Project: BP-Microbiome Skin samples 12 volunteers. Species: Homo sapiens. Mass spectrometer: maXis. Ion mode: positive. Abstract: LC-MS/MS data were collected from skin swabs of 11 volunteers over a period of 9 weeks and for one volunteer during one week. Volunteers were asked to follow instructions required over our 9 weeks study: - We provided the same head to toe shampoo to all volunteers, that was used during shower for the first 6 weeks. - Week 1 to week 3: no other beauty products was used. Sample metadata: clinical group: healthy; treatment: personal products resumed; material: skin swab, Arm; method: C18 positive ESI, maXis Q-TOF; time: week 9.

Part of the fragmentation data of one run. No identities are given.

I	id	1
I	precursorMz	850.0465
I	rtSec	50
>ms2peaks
807.999: I = 100
850.051: I = 47
325.925: I = 23
619.788: I = 20
729.272: I = 18
686.920: I = 18
685.837: I = 17
572.883: I = 17
808.117: I = 16
210.042: I = 16
257.949: I = 15
838.075: I = 15
722.817: I = 15
536.127: I = 14
569.477: I = 14
579.434: I = 14
403.869: I = 14
529.185: I = 14
563.982: I = 14
583.970: I = 14
411.939: I = 13
790.631: I = 13

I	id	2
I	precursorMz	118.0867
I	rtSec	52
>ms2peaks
118.087: I = 100
118.107: I = 16
117.976: I = 13
116.972: I = 10
117.144: I = 6

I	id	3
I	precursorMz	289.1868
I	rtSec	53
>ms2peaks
289.187: I = 100
272.162: I = 96
273.167: I = 79
244.882: I = 53
133.106: I = 50
226.127: I = 46
247.014: I = 44
267.981: I = 43
159.066: I = 42
181.072: I = 42
252.108: I = 42
201.118: I = 41
244.120: I = 40
111.115: I = 39
130.085: I = 38
140.068: I = 38
99.083: I = 37
157.002: I = 36
255.134: I = 36
144.070: I = 35
95.088: I = 34
156.892: I = 34

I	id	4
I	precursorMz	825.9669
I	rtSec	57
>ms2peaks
825.971: I = 100
822.016: I = 27
581.928: I = 26
225.123: I = 18
263.903: I = 18
449.983: I = 16
357.911: I = 15
581.647: I = 15
335.902: I = 14
449.848: I = 14
461.851: I = 14
685.853: I = 14
752.004: I = 14
806.800: I = 14
354.901: I = 13
742.830: I = 13
358.912: I = 13
226.893: I = 13
572.764: I = 13
449.912: I = 12
292.923: I = 12
695.932: I = 12

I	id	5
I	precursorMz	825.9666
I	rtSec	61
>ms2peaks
825.962: I = 100
424.758: I = 36
339.902: I = 26
337.894: I = 25
357.926: I = 24
321.198: I = 22
651.105: I = 21
442.855: I = 20
759.425: I = 20
252.926: I = 20
711.144: I = 19
617.138: I = 18
443.764: I = 18
347.214: I = 17
353.951: I = 17
630.778: I = 17
153.047: I = 16
245.900: I = 16
263.901: I = 16
324.373: I = 16
464.028: I = 16
357.900: I = 15

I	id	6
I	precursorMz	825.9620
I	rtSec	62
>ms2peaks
825.965: I = 100
822.004: I = 19
132.103: I = 17
582.952: I = 16
581.937: I = 15
337.898: I = 15
357.906: I = 14
458.125: I = 14
311.166: I = 13
347.147: I = 13
385.041: I = 13
247.893: I = 13
290.113: I = 13
483.015: I = 13
559.920: I = 13
337.938: I = 12
249.059: I = 12
263.900: I = 12
276.919: I = 12
235.065: I = 12
728.847: I = 12
390.816: I = 11

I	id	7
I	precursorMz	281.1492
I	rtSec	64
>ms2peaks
136.075: I = 100
263.038: I = 50
137.136: I = 50
265.070: I = 45
117.865: I = 44
205.087: I = 41
217.107: I = 36
238.970: I = 34
167.931: I = 32
137.082: I = 31
246.075: I = 31
149.023: I = 30
167.028: I = 30
210.036: I = 30
264.074: I = 27
177.098: I = 26
166.061: I = 25
249.853: I = 5

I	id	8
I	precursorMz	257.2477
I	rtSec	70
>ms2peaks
177.116: I = 100
205.084: I = 51
96.093: I = 50
239.141: I = 50
213.017: I = 43
170.084: I = 41
131.109: I = 37
197.043: I = 36
212.104: I = 29
174.938: I = 19
230.090: I = 6

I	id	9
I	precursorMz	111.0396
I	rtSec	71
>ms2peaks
109.035: I = 100
88.022: I = 83
104.999: I = 80
108.021: I = 77
99.016: I = 76
87.005: I = 66

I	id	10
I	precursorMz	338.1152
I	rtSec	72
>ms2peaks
155.099: I = 100
191.133: I = 89
130.130: I = 87
188.076: I = 86
207.093: I = 83
291.034: I = 83
303.305: I = 81
188.113: I = 70
319.014: I = 67
268.958: I = 62
157.086: I = 53
101.965: I = 34
293.185: I = 14
238.300: I = 9

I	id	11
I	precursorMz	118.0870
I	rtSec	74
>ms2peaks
118.086: I = 100
99.966: I = 9

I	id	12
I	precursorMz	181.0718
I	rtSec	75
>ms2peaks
181.074: I = 100
141.960: I = 81
159.970: I = 72
119.997: I = 30
139.984: I = 29
96.030: I = 26
177.980: I = 26
140.957: I = 25
157.966: I = 25
160.000: I = 25
97.969: I = 24
138.069: I = 24
163.065: I = 23
122.041: I = 22
162.008: I = 20
79.069: I = 18
84.065: I = 12
123.040: I = 7
118.943: I = 4

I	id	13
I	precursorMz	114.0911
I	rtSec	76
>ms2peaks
114.091: I = 100
95.045: I = 15

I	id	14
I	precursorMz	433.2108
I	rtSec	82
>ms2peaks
205.099: I = 100
206.102: I = 64
214.063: I = 42
184.907: I = 35
371.188: I = 29
207.057: I = 29
166.069: I = 27
225.049: I = 27
188.070: I = 26
189.069: I = 24
107.089: I = 23
235.059: I = 23
249.106: I = 21
303.139: I = 21
306.175: I = 19
323.218: I = 8
272.176: I = 3
404.916: I = 3
414.104: I = 3

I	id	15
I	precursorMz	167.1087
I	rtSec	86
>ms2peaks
150.058: I = 100
121.081: I = 77
125.986: I = 76
133.083: I = 75
149.093: I = 69
123.047: I = 59
162.008: I = 57
84.959: I = 53
148.974: I = 34
151.024: I = 24

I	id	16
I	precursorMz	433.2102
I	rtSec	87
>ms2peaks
188.071: I = 100
205.099: I = 49
204.058: I = 39
228.088: I = 30
206.096: I = 29
182.907: I = 27
163.082: I = 26
189.071: I = 26
185.167: I = 26
327.075: I = 24
245.025: I = 23
431.133: I = 23
207.108: I = 21
227.075: I = 19
364.155: I = 17
205.232: I = 11
189.096: I = 9
353.906: I = 4

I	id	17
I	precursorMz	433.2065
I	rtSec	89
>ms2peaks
188.070: I = 100
205.098: I = 77
118.064: I = 41
315.194: I = 39
227.079: I = 36
373.163: I = 35
146.059: I = 32
233.064: I = 32
417.217: I = 29
228.080: I = 28
276.125: I = 28
189.077: I = 22
244.049: I = 22
381.030: I = 21
431.269: I = 21
187.079: I = 20
408.878: I = 20
248.081: I = 19
414.060: I = 19
139.054: I = 16
139.930: I = 3
270.319: I = 3

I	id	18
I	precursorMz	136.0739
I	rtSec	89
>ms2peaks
136.071: I = 100
95.049: I = 54
93.036: I = 45

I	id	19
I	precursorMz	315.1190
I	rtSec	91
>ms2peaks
297.147: I = 100
151.027: I = 60
265.960: I = 58
261.155: I = 57
149.064: I = 54
105.035: I = 51
229.120: I = 45
221.999: I = 44
178.073: I = 41
183.132: I = 41
297.112: I = 41
257.040: I = 36
191.034: I = 35
297.184: I = 34
299.103: I = 32
124.130: I = 6
129.154: I = 6
141.115: I = 6

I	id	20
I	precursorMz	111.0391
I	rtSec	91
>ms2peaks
97.028: I = 100
96.013: I = 57
77.997: I = 50
87.005: I = 47
99.012: I = 44
93.046: I = 36
75.984: I = 35
90.007: I = 34
87.018: I = 17
88.052: I = 14

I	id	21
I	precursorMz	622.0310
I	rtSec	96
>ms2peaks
622.024: I = 100
393.969: I = 63
177.024: I = 53
540.300: I = 53
151.029: I = 48
539.996: I = 48
478.972: I = 45
289.926: I = 40
274.927: I = 39
436.931: I = 39
296.859: I = 38
475.992: I = 36
322.953: I = 33
561.054: I = 33
435.042: I = 31
575.021: I = 31
193.092: I = 29
245.931: I = 29
422.978: I = 29
352.949: I = 26
395.966: I = 26
578.095: I = 26

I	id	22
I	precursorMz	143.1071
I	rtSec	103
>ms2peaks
143.109: I = 100
126.105: I = 68
97.103: I = 49
123.146: I = 47
125.094: I = 43
129.878: I = 18
114.042: I = 5

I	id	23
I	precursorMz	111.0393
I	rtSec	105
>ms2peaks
99.014: I = 100
96.009: I = 97
91.948: I = 45
101.084: I = 26
100.012: I = 24

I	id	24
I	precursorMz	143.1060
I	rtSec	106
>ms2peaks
125.100: I = 100
109.025: I = 85
101.002: I = 84
107.078: I = 84
107.981: I = 81
108.913: I = 79
126.098: I = 78
108.087: I = 67
126.860: I = 44
125.146: I = 41

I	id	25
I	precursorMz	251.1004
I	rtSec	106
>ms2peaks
251.103: I = 100
84.044: I = 34
243.112: I = 30
211.910: I = 30
124.072: I = 28
133.967: I = 25
209.069: I = 21
215.093: I = 21
233.079: I = 21
157.104: I = 19
109.029: I = 15
105.125: I = 3
206.799: I = 3

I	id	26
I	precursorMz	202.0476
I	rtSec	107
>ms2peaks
177.977: I = 100
113.062: I = 76
185.085: I = 69
97.974: I = 67
167.028: I = 61
143.994: I = 58
202.045: I = 57
131.020: I = 56
85.064: I = 52
191.039: I = 43
159.966: I = 42
129.057: I = 40
131.086: I = 17
172.966: I = 6

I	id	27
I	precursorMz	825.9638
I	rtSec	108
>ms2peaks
825.964: I = 100
822.008: I = 34
339.900: I = 29
467.910: I = 22
274.937: I = 22
256.935: I = 21
282.919: I = 20
311.886: I = 20
202.991: I = 19
272.930: I = 19
265.892: I = 19
308.102: I = 19
337.906: I = 19
375.024: I = 19
513.828: I = 18
624.007: I = 18
246.914: I = 18
354.958: I = 18
222.919: I = 18
320.906: I = 17
823.889: I = 17
280.906: I = 17

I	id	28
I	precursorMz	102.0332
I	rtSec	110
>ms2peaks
79.016: I = 100
100.033: I = 97
88.024: I = 90
97.042: I = 30

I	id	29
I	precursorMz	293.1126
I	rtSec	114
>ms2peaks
293.116: I = 100
205.098: I = 68
188.072: I = 47
211.098: I = 44
281.936: I = 41
182.077: I = 40
223.028: I = 38
97.114: I = 34
257.155: I = 33
193.139: I = 32
157.086: I = 32
160.059: I = 32
150.066: I = 31
156.074: I = 31
275.148: I = 31
136.072: I = 30
221.124: I = 30
245.084: I = 30
291.133: I = 30
247.109: I = 29
274.183: I = 27
201.087: I = 26

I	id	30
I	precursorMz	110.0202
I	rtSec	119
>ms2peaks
93.050: I = 100
79.015: I = 86
99.014: I = 79
93.034: I = 62
